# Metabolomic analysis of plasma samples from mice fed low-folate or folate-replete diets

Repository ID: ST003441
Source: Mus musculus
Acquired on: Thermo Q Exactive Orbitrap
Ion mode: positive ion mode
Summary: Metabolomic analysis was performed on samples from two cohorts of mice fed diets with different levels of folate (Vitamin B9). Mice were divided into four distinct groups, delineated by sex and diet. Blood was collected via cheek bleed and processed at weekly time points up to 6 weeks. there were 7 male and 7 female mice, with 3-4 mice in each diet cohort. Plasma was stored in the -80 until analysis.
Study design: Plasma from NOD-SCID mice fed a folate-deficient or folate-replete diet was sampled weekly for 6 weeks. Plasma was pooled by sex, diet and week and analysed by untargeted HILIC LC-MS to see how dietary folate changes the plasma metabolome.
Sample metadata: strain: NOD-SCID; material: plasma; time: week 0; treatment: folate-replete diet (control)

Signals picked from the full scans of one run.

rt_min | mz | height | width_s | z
1.66 | 467.384 | 2.8e5 | 7 | -
1.66 | 759.220 | 2.6e5 | 9 | -
1.66 | 84.731 | 2.6e5 | 9 | -
1.66 | 90.401 | 2.5e5 | 13 | -
1.66 | 743.543 | 2.4e5 | 10 | -
1.68 | 84.620 | 9.0e5 | 20 | -
1.68 | 848.614 | 6.0e5 | 20 | 1
1.68 | 678.469 | 5.6e5 | 21 | -
1.68 | 98.984 | 5.5e5 | 17 | -
1.68 | 790.537 | 3.7e5 | 13 | -
1.68 | 422.807 | 3.6e5 | 6 | -
1.68 | 767.541 | 3.6e5 | 14 | -
1.68 | 84.619 | 3.5e5 | 16 | -
1.68 | 778.571 | 3.5e5 | 16 | -
1.68 | 92.508 | 3.1e5 | 12 | -
1.68 | 166.026 | 3.0e5 | 9 | -
1.68 | 675.541 | 2.0e5 | 7 | -
1.70 | 265.253 | 9.2e5 | 15 | -
1.70 | 86.950 | 8.2e5 | 15 | -
1.70 | 650.438 | 7.6e5 | 13 | -
1.70 | 312.326 | 7.5e5 | 15 | -
1.70 | 860.610 | 5.6e5 | 9 | -
1.70 | 636.555 | 5.2e5 | 21 | -
1.70 | 223.064 | 4.5e5 | 13 | -
1.70 | 84.506 | 3.8e5 | 43 | -
1.70 | 484.363 | 3.7e5 | 15 | -
1.70 | 301.216 | 3.5e5 | 6 | -
1.70 | 336.249 | 3.3e5 | 14 | -
1.70 | 326.305 | 2.9e5 | 7 | -
1.70 | 729.589 | 2.4e5 | 7 | -
1.72 | 329.005 | 8.1e5 | 14 | -
1.72 | 472.363 | 7.6e5 | 14 | -
1.72 | 315.174 | 7.5e5 | 15 | -
1.72 | 440.337 | 7.1e5 | 9 | -
1.72 | 392.254 | 7.0e5 | 10 | -
1.72 | 184.070 | 6.8e5 | 18 | -
1.72 | 458.348 | 5.6e5 | 9 | -
1.72 | 90.290 | 4.8e5 | 17 | -
1.72 | 117.070 | 4.8e5 | 23 | -
1.72 | 355.259 | 4.7e5 | 13 | -
1.72 | 267.172 | 4.4e5 | 9 | -
1.72 | 337.274 | 3.8e5 | 17 | -
1.72 | 271.227 | 3.8e5 | 18 | -
1.72 | 433.379 | 3.7e5 | 10 | -
1.72 | 226.180 | 3.7e5 | 16 | -
1.72 | 87.397 | 3.2e5 | 15 | -
1.72 | 650.397 | 3.0e5 | 13 | -
1.72 | 78.174 | 2.6e5 | 9 | -
1.74 | 327.008 | 8.7e5 | 10 | -
1.74 | 590.382 | 7.7e5 | 17 | -
1.74 | 87.509 | 7.2e5 | 24 | -
1.74 | 561.536 | 7.0e5 | 10 | -
1.74 | 179.143 | 6.7e5 | 15 | -
1.74 | 284.295 | 6.3e5 | 11 | -
1.74 | 284.258 | 6.3e5 | 20 | -
1.74 | 564.554 | 5.7e5 | 6 | -
1.74 | 247.242 | 5.7e5 | 9 | -
1.74 | 775.600 | 5.3e5 | 13 | -
1.74 | 277.201 | 5.0e5 | 9 | -
1.74 | 308.295 | 5.0e5 | 10 | -
1.74 | 388.269 | 4.2e5 | 11 | -
1.74 | 469.372 | 3.5e5 | 16 | -
1.74 | 426.321 | 3.4e5 | 11 | -
1.74 | 771.605 | 3.1e5 | 14 | -
1.74 | 466.353 | 2.6e5 | 15 | -
1.74 | 179.179 | 1.9e5 | 7 | -
1.76 | 453.368 | 8.5e5 | 13 | -
1.76 | 811.666 | 8.2e5 | 31 | -
1.76 | 705.581 | 7.3e5 | 17 | -
1.76 | 303.232 | 6.8e5 | 18 | -
1.76 | 608.464 | 5.9e5 | 24 | -
1.76 | 299.139 | 5.5e5 | 10 | -
1.76 | 415.211 | 5.4e5 | 8 | -
1.76 | 321.242 | 5.4e5 | 13 | -
1.76 | 305.247 | 4.2e5 | 11 | -
1.76 | 772.617 | 3.8e5 | 22 | -
1.76 | 689.557 | 3.8e5 | 13 | -
1.76 | 128.107 | 3.5e5 | 9 | -
1.76 | 758.020 | 3.3e5 | 8 | -
1.76 | 449.374 | 3.3e5 | 9 | -
1.76 | 92.842 | 3.2e5 | 23 | -
1.76 | 267.195 | 2.8e5 | 7 | -
1.76 | 186.078 | 2.5e5 | 14 | -
1.78 | 268.263 | 6.8e5 | 23 | -
1.78 | 814.686 | 6.8e5 | 60 | -
1.78 | 281.175 | 6.8e5 | 13 | -
1.78 | 217.195 | 5.9e5 | 18 | -
1.78 | 317.211 | 5.2e5 | 17 | -
1.78 | 342.263 | 4.6e5 | 36 | -
1.78 | 184.170 | 4.6e5 | 20 | -
1.78 | 294.279 | 4.1e5 | 8 | -
1.78 | 81.070 | 4.0e5 | 16 | -
1.78 | 236.222 | 3.5e5 | 10 | -
1.78 | 361.201 | 3.2e5 | 8 | -
1.78 | 83.085 | 2.9e5 | 10 | -
1.78 | 331.190 | 2.5e5 | 7 | -
1.80 | 524.330 | 7.2e5 | 28 | -
1.80 | 506.359 | 6.3e5 | 8 | -
1.80 | 375.249 | 6.3e5 | 14 | -
1.80 | 253.253 | 5.1e5 | 16 | -
